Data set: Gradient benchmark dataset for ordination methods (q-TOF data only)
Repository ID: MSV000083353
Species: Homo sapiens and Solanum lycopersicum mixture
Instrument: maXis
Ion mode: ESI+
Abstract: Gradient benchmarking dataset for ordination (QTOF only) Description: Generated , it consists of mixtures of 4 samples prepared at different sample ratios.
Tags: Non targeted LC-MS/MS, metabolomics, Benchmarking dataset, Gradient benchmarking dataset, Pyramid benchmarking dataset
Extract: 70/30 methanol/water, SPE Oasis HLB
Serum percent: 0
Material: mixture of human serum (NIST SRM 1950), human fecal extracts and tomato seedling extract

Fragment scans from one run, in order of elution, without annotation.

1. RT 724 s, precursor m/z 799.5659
125.0167 2
181.0789 3
184.0735 7
209.0764 2
301.2189 4
375.2452 12
376.2545 2
401.3023 5
403.2779 3
405.2966 31
415.1897 2
417.3072 4
418.2846 3
419.2744 16
420.2816 4
421.2902 7
443.2666 2
447.3085 100
448.3084 24
449.3134 3
495.2823 3
796.5125 2

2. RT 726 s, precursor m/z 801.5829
114.0640 2
125.0233 2
169.0815 3
184.0754 4
301.2066 2
315.1624 2
329.1608 2
347.1795 2
361.2726 3
405.2199 2
405.2977 100
406.3022 14
407.3027 3
417.2530 2
417.3115 2
419.2776 43
420.2805 9
421.2912 24
422.2584 2
422.3022 4
447.3106 3
517.3834 2

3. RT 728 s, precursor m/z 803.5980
146.9797 1
184.0739 12
191.0695 1
259.2089 2
278.2134 1
333.1631 1
333.2445 1
335.2530 2
361.2717 6
362.2710 2
403.2693 1
405.2975 100
406.2993 29
407.3008 3
418.2882 1
419.2779 18
420.2776 3
421.2919 95
422.2975 23
423.3006 3
443.2964 1
801.6280 1

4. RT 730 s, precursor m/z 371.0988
149.0432 11
167.0569 13
169.0373 10
225.0367 12
247.9371 6
250.9651 9
265.0242 6
265.1991 6
266.9981 62
267.9995 17
268.9805 37
281.0495 14
283.0351 14
285.0085 100
286.0105 20
287.0077 13
299.0614 35
300.0632 9
301.0550 10
304.0190 6
355.0689 7
356.0682 5

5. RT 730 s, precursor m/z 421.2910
95.0822 5
109.1032 8
121.0594 7
136.0504 9
136.0857 9
137.0587 97
138.0616 16
149.0935 6
153.0291 6
155.0142 5
163.0754 22
165.0881 5
174.9921 5
177.0917 100
178.0944 13
179.0352 5
191.1084 40
199.0277 11
215.0310 5
217.0360 6
361.2663 9
421.2908 25

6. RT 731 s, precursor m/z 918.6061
192.0626 2
227.1405 2
236.0944 3
319.2420 5
337.2509 29
338.2566 6
339.2557 2
357.2836 5
490.2955 100
491.2374 3
491.2985 31
492.3029 6
508.3071 11
509.3207 3
526.3170 6
527.3263 3
846.5748 2
864.5770 4
865.5843 2
882.5926 4
883.5944 2
900.5972 2

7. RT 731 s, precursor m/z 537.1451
149.0420 6
167.0561 12
207.0299 29
223.0640 77
224.0664 10
225.0440 66
226.0420 14
227.0380 7
266.9983 22
281.0532 18
285.0096 100
286.0079 28
287.0111 14
299.0628 80
300.0612 21
301.0607 16
355.0711 73
356.0685 36
357.0700 11
359.0305 11
371.1031 9
535.2722 27

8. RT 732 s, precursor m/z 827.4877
184.0715 7
262.2232 4
311.2577 5
313.1774 6
331.1862 20
335.2513 4
365.2184 4
405.3048 4
421.2885 6
447.2902 4
451.1803 4
453.1590 6
519.2910 35
520.2943 6
531.2524 5
549.2610 12
715.4119 6
729.4202 7
809.4911 13
810.4833 12
825.5016 4
827.4923 100

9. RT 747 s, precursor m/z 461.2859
95.0851 6
109.0993 4
123.1188 5
135.1134 3
137.0931 6
138.0987 4
149.0967 8
159.1150 4
161.1378 5
164.0834 15
165.0920 100
166.0933 16
177.1606 4
187.1067 5
203.0225 3
205.2045 4
213.1653 5
259.2406 3
401.2690 11
402.2745 8
414.3487 9
461.2822 11

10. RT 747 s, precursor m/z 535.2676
91.0484 3
175.1463 6
193.1292 4
263.0472 5
283.2866 4
434.2486 5
435.2592 5
436.2581 3
437.2724 5
447.2191 7
449.2346 4
450.2578 3
493.2121 4
506.2353 4
507.2816 13
508.2764 6
509.2512 3
509.2856 4
517.2429 4
535.2681 100

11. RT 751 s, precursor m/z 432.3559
123.0801 2
137.0580 2
137.1392 2
150.0660 21
151.0754 100
152.0789 24
159.1148 2
164.0813 4
165.0865 3
175.0755 2
176.0812 4
177.0912 4
178.0957 2
189.0898 2
191.1062 34
192.1101 6
203.1046 3
205.1202 3
231.1409 2
414.3495 51
415.3498 18
416.3554 2

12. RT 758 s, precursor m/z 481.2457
169.0144 4
173.1305 3
189.0049 4
189.1660 3
225.0424 3
227.1028 6
235.0495 4
235.9588 3
256.2617 3
275.0807 5
311.2997 3
425.1772 12
426.1799 5
481.2491 100

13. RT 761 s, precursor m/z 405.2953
93.0729 5
95.0507 4
107.0845 4
113.0630 12
121.1010 4
171.1099 4
184.0746 4
317.2371 4
323.2984 7
324.3094 4
405.2959 100

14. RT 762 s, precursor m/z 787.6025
125.0194 4
184.0732 39
185.0779 4
335.2577 1
405.2223 3
405.2965 100
406.2999 24
407.3029 3
423.3104 6
424.3104 1
525.5084 1

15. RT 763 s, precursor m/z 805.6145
113.0628 2
125.0201 3
184.0730 22
305.2787 1
313.2723 4
323.2934 2
324.2909 1
363.2895 3
378.2969 2
403.1887 1
403.2829 1
405.2966 90
406.2250 2
406.3000 26
407.3160 2
420.3151 2
423.2109 2
423.3079 100
424.3109 21
425.3227 3
442.2835 3
803.4963 3

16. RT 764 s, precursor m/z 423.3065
108.0428 16
109.1030 6
110.0571 15
110.1060 4
111.0629 5
123.1191 4
133.1009 3
136.0387 100
137.0430 28
138.0569 5
153.0196 3
154.0494 9
164.0344 4
220.0930 3
234.1101 4
267.2628 3
377.3242 4
402.3144 4
403.3064 11
420.3105 22
421.3091 16
423.3073 49

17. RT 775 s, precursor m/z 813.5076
111.0809 3
151.1098 2
184.0731 100
185.0749 12
186.0759 2
317.2113 5
409.3387 2
410.3323 3
417.3283 4
423.3086 3
435.2937 2
451.2736 2
465.2201 3
519.2921 12
520.2927 6
535.2928 14
536.2953 5
550.5194 2
810.5450 3
811.5137 2
811.5871 3
813.5119 98

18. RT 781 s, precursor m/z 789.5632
170.1228 3
179.1421 2
184.0732 100
185.0769 16
196.0636 2
277.2126 7
281.1782 3
295.1505 5
335.2552 9
336.2639 3
351.2204 2
351.2477 3
381.1912 4
403.3051 3
405.2998 2
415.2838 6
611.4609 4
771.5700 2
786.5830 4
787.4393 3
787.5217 8
789.5624 62

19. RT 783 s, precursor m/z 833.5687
184.0722 26
251.1618 3
262.2530 24
280.2617 16
281.2692 5
313.2726 100
314.2796 28
360.2307 13
361.2347 6
404.3156 8
405.3239 4
422.3247 24
423.3312 7
434.2693 6
573.4876 11
574.4879 5
654.4810 16
655.4937 5
672.5020 29
673.4999 16
674.4966 5
831.5026 4

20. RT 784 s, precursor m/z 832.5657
184.0734 12
262.2520 22
263.2540 4
280.2607 18
281.2619 3
313.2727 100
314.2773 19
317.2531 3
360.2305 14
404.3151 8
405.3160 3
422.3252 16
423.3244 6
434.2667 6
435.2799 3
520.3022 3
573.4855 5
654.4879 9
655.4809 4
672.4968 23
673.4978 11
674.5027 3

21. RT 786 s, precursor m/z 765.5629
107.0844 6
147.1158 7
163.1484 8
184.0731 43
185.0803 5
201.1604 4
215.1799 5
229.1527 5
245.1506 10
247.1690 8
309.2549 40
310.2617 6
337.2543 25
338.2604 5
355.2620 100
356.2656 23
357.2785 59
358.2802 10
373.2771 29
374.2759 9
729.5475 25
730.5532 12

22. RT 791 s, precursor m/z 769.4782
184.0748 42
185.0817 6
197.0754 4
237.1134 5
311.2561 5
338.3063 9
345.2585 4
347.1765 4
355.2633 10
356.2658 7
357.2680 6
358.2862 11
362.2989 6
374.2842 5
463.2764 5
489.2544 5
491.2667 10
519.2901 6
657.4587 5
730.5355 4
767.4724 52
769.4886 100

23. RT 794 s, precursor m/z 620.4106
269.9359 4
274.9326 3
289.9442 8
291.9383 5
331.9539 10
351.9598 8
353.9554 3
373.9623 4
391.9754 3
393.9712 20
395.9643 4
413.9769 12
415.9723 14
455.9886 17
457.9805 7
475.9918 19
477.9894 33
478.9846 4
540.0064 100
541.0121 9
558.0168 32
620.4078 6

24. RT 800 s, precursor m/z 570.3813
109.1007 4
150.0071 3
151.1054 3
182.0490 100
183.0504 8
184.0449 3
194.0494 20
196.0655 32
250.1108 32
251.1066 5
252.1065 6
284.0523 4
284.2823 4
302.0612 6
311.2826 3
502.3208 15
503.3176 9
514.3182 25
515.3307 7
568.4030 4
568.5679 4
570.3848 23

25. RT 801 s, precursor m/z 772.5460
96.0827 2
109.1000 3
139.0334 3
142.0892 3
163.1118 2
184.0375 2
184.0739 17
185.0782 4
249.1031 2
309.1394 2
313.2747 28
314.2790 6
362.3049 100
363.3087 25
364.3080 3
380.3095 5
441.3645 2
460.2825 2
769.4738 7
770.5102 6
770.6125 3
772.5514 10

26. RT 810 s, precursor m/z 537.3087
109.0944 2
121.1046 2
165.0887 3
256.2187 2
256.2643 59
257.2654 3
262.2538 9
263.2565 6
274.2745 6
279.1576 1
280.2666 4
282.2763 4
283.2619 34
283.3361 1
284.2942 38
285.0076 1
285.2969 3
302.3101 2
311.2945 37
363.2569 2
535.2646 3
537.3102 100

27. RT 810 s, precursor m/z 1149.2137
231.1830 8
233.1924 8
261.2252 9
304.1194 10
307.1250 10
307.2268 56
308.2348 12
335.1493 26
335.2574 33
381.1559 9
451.2701 8
469.2811 100
470.2814 22
471.2902 8
497.3102 30
498.3131 10
567.4371 13
769.4791 8
803.4208 42
804.4225 30
805.4081 15
805.4393 19

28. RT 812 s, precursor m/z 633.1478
167.0570 2
207.0357 3
223.0634 10
225.0423 6
226.0351 3
226.0586 3
227.0419 4
268.9995 3
285.0053 4
286.0153 3
287.0067 5
299.0613 6
300.0612 6
301.0635 7
355.0714 11
356.0679 4
357.0680 15
358.0683 6
360.0269 2
361.0309 3
519.4066 4
633.1496 100

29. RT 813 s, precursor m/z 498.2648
107.0840 6
153.0202 8
185.0168 10
187.0072 8
189.0048 9
195.1002 5
196.2070 26
197.0125 5
199.0009 7
203.0192 10
208.2062 100
209.2110 13
212.2400 5
213.0380 8
215.0143 7
225.0450 9
226.2137 8
237.1121 7
253.0363 7
265.0746 5
334.1730 11
337.2855 8

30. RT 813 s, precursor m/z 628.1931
149.0454 6
167.0547 6
207.0321 7
223.0631 56
224.0669 15
225.0440 35
226.0437 6
267.0002 11
281.0517 14
285.0093 54
286.0112 9
299.0618 53
300.0629 16
301.0644 7
341.0178 7
355.0701 100
356.0715 32
357.0651 14
359.0298 27
360.0251 8
371.1008 13
429.0864 6

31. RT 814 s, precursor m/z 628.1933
149.0450 6
207.0343 6
223.0634 61
224.0654 14
225.0430 35
267.0001 14
281.0528 18
285.0094 60
286.0086 11
297.0850 7
299.0618 65
300.0623 16
301.0600 11
341.0126 8
355.0699 100
356.0707 35
357.0671 15
359.0278 27
360.0303 9
361.0291 7
371.1006 16
372.1002 6

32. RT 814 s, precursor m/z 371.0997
95.0826 6
111.0460 5
136.0059 6
149.0426 6
167.0568 6
169.0343 7
225.0446 7
231.0642 5
266.9975 62
268.0021 11
268.9810 28
269.9755 5
270.9754 7
281.0497 11
283.0326 11
285.0068 100
286.0096 19
287.0103 9
299.0620 45
300.0692 7
301.0643 8
303.0235 10

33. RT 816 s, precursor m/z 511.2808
95.0872 7
123.0840 6
142.9386 100
144.9361 5
167.1133 5
181.0877 7
256.2628 23
274.2702 5
283.2587 20

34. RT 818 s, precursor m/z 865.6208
124.0824 4
165.0523 6
252.2703 12
253.2646 4
264.2337 5
264.2675 70
265.2743 26
266.1441 5
282.2829 17
283.2803 5
284.2909 5
369.3556 4
490.4863 4
500.8198 5
502.4973 13
503.5049 11
520.5054 30
521.5040 14
522.5045 7
844.6102 5
863.5935 5
865.6222 100

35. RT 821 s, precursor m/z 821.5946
123.1163 6
184.0721 27
274.1994 5
341.3065 10
383.1288 5
819.5628 7
821.5955 100

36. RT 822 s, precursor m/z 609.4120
164.9207 2
169.0234 5
197.0781 2
241.1822 2
285.0076 3
431.1784 2
460.2221 6
461.2379 4
462.2366 2
497.4190 5
498.4234 3
505.2241 2
506.2405 2
519.2666 2
520.2787 2
547.2707 40
548.2785 14
549.2824 6
578.2568 2
579.2635 2
607.2926 100
607.4688 2

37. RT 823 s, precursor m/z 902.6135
201.1595 3
236.0920 5
295.2458 3
321.2598 3
339.2700 17
342.1701 3
357.2768 13
358.2813 3
423.3334 3
490.3073 4
492.3112 100
493.2689 3
493.3148 41
494.3160 7
510.3177 5
511.3125 4
849.5867 3
866.5933 3
867.6082 3
884.5949 5
885.6047 3
902.6196 3

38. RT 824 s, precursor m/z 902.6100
161.1368 2
215.1764 3
229.1578 3
236.0916 2
321.2532 3
339.2683 20
340.2747 3
357.2775 7
358.2824 2
382.1986 3
490.2958 2
492.3117 100
493.3148 29
494.3196 6
510.3162 6
511.3221 2
848.5884 4
866.5997 3
867.5841 2
884.6036 4
885.6027 2
902.6102 3

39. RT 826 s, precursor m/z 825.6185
116.0724 4
159.1125 4
173.1299 6
189.1597 4
195.0634 4
221.1499 7
227.1833 4
255.2210 5
287.1949 5
328.1801 6
340.2732 5
357.2777 23
358.2921 6
374.1179 4
397.3097 100
398.2565 5
398.3115 33
399.3143 12
753.5877 4
754.5879 4
822.5718 4
823.5838 7

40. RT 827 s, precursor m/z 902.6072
215.1800 2
229.1601 1
236.0912 3
321.2571 4
339.2679 15
340.2707 3
357.2792 9
358.2828 2
382.2016 2
490.2971 2
492.3109 100
493.3135 31
494.3197 6
510.3206 4
511.3284 2
848.5842 3
849.5870 2
866.5956 3
867.5937 2
884.5987 2
885.6068 2
902.6128 3

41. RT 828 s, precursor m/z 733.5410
93.0720 3
163.1102 4
184.0717 43
185.1162 3
197.0778 4
221.1017 3
414.2997 3
430.2923 3
617.4538 4
731.4547 3
731.5095 4
733.5423 100

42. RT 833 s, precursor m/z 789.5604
124.9943 1
184.0738 100
185.0771 6
193.0896 1
357.2769 2
397.2707 3
398.2750 1
415.2835 5
416.2960 1
786.5405 2
786.6003 3
787.6025 3
789.5648 61

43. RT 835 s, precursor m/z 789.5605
184.0737 55
185.0755 5
186.0697 1
357.2630 1
358.2797 2
359.2839 1
397.2676 4
415.2848 6
416.3022 1
786.6031 2
787.5995 1
789.5617 100

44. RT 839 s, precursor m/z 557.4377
121.1017 7
137.0616 6
137.0961 6
151.1464 5
163.1098 6
163.1471 7
176.0180 5
185.1379 9
197.1351 7
223.0720 5
311.3090 7
437.1448 5
443.3828 6
557.4362 100

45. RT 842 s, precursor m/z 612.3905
95.0846 4
109.1041 4
119.0838 4
147.1139 3
152.0548 3
182.0494 100
183.0502 8
194.0499 16
196.0645 28
197.0662 5
223.0874 5
250.1094 37
251.1098 5
496.3037 4
514.3194 4
544.2451 4
544.3324 33
545.3263 9
556.3309 27
557.3315 15
558.3356 7
612.3903 49

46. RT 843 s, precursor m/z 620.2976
393.9698 6
413.9783 4
415.9733 4
455.9881 6
459.2176 5
460.2234 7
461.2313 10
462.2363 3
473.2327 4
475.9951 6
477.9887 13
505.2225 4
533.2540 7
540.0071 34
558.0167 11
561.2859 100
562.2884 35
563.2928 6
575.2625 3
589.2796 3
593.2758 14
594.2798 4

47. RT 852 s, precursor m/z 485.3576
111.0822 5
152.9694 6
162.9634 5
166.9958 9
172.9869 5
174.9640 7
183.0654 5
188.9713 11
203.0240 5
205.0208 6
209.0788 5
213.0250 6
215.1508 5
223.0974 5
236.9868 8
245.0401 5
279.0895 12
283.2586 6
313.2716 7
332.1619 5
335.2526 6
485.3612 100

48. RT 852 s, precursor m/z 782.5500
126.0201 4
135.1165 3
146.9812 5
161.1259 3
184.0728 100
185.0767 2
201.1614 2
213.1687 2
229.1566 2
321.2510 2
337.2722 6
339.2690 6
340.2729 3
342.1851 2
362.2975 3
464.2412 4
464.2856 33
465.2854 11
466.2889 3
576.5049 3
599.4843 2
782.5444 3

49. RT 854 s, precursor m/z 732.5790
135.1158 13
149.1304 7
159.1150 7
161.1322 6
184.0724 54
201.1636 12
203.1768 6
211.1494 6
215.1839 16
216.1821 6
223.1358 6
224.1274 7
229.1567 12
278.1750 7
320.2193 8
321.2606 8
322.2608 9
339.2673 32
340.2774 14
414.2980 100
415.3015 25
454.2904 6

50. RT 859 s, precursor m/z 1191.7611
127.0398 6
161.1366 7
173.1335 6
261.2214 7
313.0953 7
335.1523 16
335.2586 55
336.2610 22
407.1745 6
409.1921 9
410.1867 6
411.1841 6
479.1954 10
497.3094 100
498.3130 27
571.2410 7
595.4741 9
804.5043 6
831.4564 24
832.4584 22
833.4603 16
834.4567 13

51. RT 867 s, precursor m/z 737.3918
184.0739 11
197.0779 5
249.1955 5
277.1830 5
286.0266 20
314.2857 5
318.0510 22
320.0591 6
329.1570 5
342.1622 5
342.2801 100
343.2825 36
344.2782 6
346.0788 14
348.0905 8
495.2151 5
625.4480 6
705.3673 33
706.3671 17
707.3623 7
735.5120 6
735.5584 10

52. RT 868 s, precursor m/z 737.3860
122.0550 4
147.1191 4
184.0715 26
249.1936 5
277.1800 5
278.1860 5
286.0233 19
287.0300 7
318.0542 23
320.0518 10
342.2774 100
343.2821 23
344.2922 6
346.0806 13
379.1667 4
418.3069 4
589.4396 5
625.4318 4
705.3607 25
706.3657 15
707.3595 13
735.5026 5

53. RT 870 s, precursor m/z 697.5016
156.1818 6
211.1423 6
247.2460 7
252.2718 8
264.2683 98
265.2756 11
282.2791 17
302.2158 6
319.2157 8
321.2446 6
401.2649 82
402.2707 30
417.2563 16
490.5130 8
520.5015 9
523.5269 6
524.5085 9
587.4702 7
596.4799 6
597.5062 9
695.5304 9
697.5040 100

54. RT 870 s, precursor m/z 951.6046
123.0412 8
184.0689 5
231.1326 5
269.1486 6
289.0993 5
298.0479 5
365.1086 6
673.3587 7
681.3395 6
721.4702 5
782.5622 5
951.5975 100

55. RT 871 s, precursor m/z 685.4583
91.0576 13
108.0479 14
163.0730 14
181.0830 23
264.2762 17
313.2705 12
349.1992 100
350.2032 20
363.1661 14
369.1593 12
405.2209 56
454.2906 12
571.3827 13
573.4397 14
573.5000 17
640.1534 12

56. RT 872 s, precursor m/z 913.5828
505.3370 4
657.3525 5
658.3527 5
659.3519 5
659.3873 6
751.5495 7
913.5872 100

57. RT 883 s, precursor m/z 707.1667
167.0540 3
223.0631 7
224.0665 3
225.0604 7
285.0078 6
287.0038 4
299.0625 8
300.0592 4
301.0624 8
302.0572 3
355.0698 7
356.0648 9
357.0685 15
358.0679 4
360.0295 4
361.0243 6
363.0299 4
431.0892 3
495.2644 4
551.3237 4
607.4045 3
707.1693 100

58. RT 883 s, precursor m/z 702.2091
149.0450 8
223.0627 55
225.0430 27
267.0001 10
281.0494 13
285.0076 40
286.0095 7
297.0837 8
299.0612 56
300.0620 18
301.0582 7
341.0189 16
355.0698 100
356.0716 29
357.0671 18
359.0280 47
360.0261 17
361.0289 11
371.0992 23
372.1046 7
429.0864 17
430.0864 9

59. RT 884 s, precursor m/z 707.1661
167.0540 2
223.0630 7
224.0636 3
225.0412 4
285.0106 5
286.0092 3
287.0079 4
299.0621 6
300.0633 4
301.0594 6
343.0153 2
355.0697 9
356.0695 7
357.0686 13
358.0674 3
359.0280 4
360.0317 3
361.0240 6
362.0244 2
373.1016 2
431.0864 2
707.1682 100

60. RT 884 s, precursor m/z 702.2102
149.0442 7
167.0549 10
223.0627 43
224.0630 9
225.0436 25
266.9976 9
281.0518 14
285.0100 33
286.0081 9
297.0822 9
299.0620 54
300.0607 11
341.0172 17
355.0694 100
356.0696 35
357.0671 19
359.0284 52
360.0283 13
361.0280 12
371.0991 16
429.0876 21
430.0852 8

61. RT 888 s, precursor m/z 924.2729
149.0424 9
223.0616 20
281.0488 10
285.0082 25
297.0890 8
299.0617 47
300.0615 9
341.0117 7
342.0184 9
355.0706 100
356.0711 32
357.0656 15
359.0287 36
361.0293 10
371.1014 14
372.1057 10
415.0334 7
429.0895 30
430.0903 20
431.0932 15
445.1178 14
922.0162 38

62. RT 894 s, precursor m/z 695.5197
175.1491 3
201.1649 3
271.1536 3
317.2072 5
323.2668 3
339.2579 4
358.2698 4
361.1811 3
395.2625 3
401.2703 7
415.2412 23
416.2542 4
491.3132 4
693.4926 4
695.5259 100

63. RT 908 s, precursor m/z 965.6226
211.1379 2
347.0895 2
447.2961 3
681.3484 9
682.3735 2
687.3351 2
687.4074 7
688.4026 2
965.6191 100
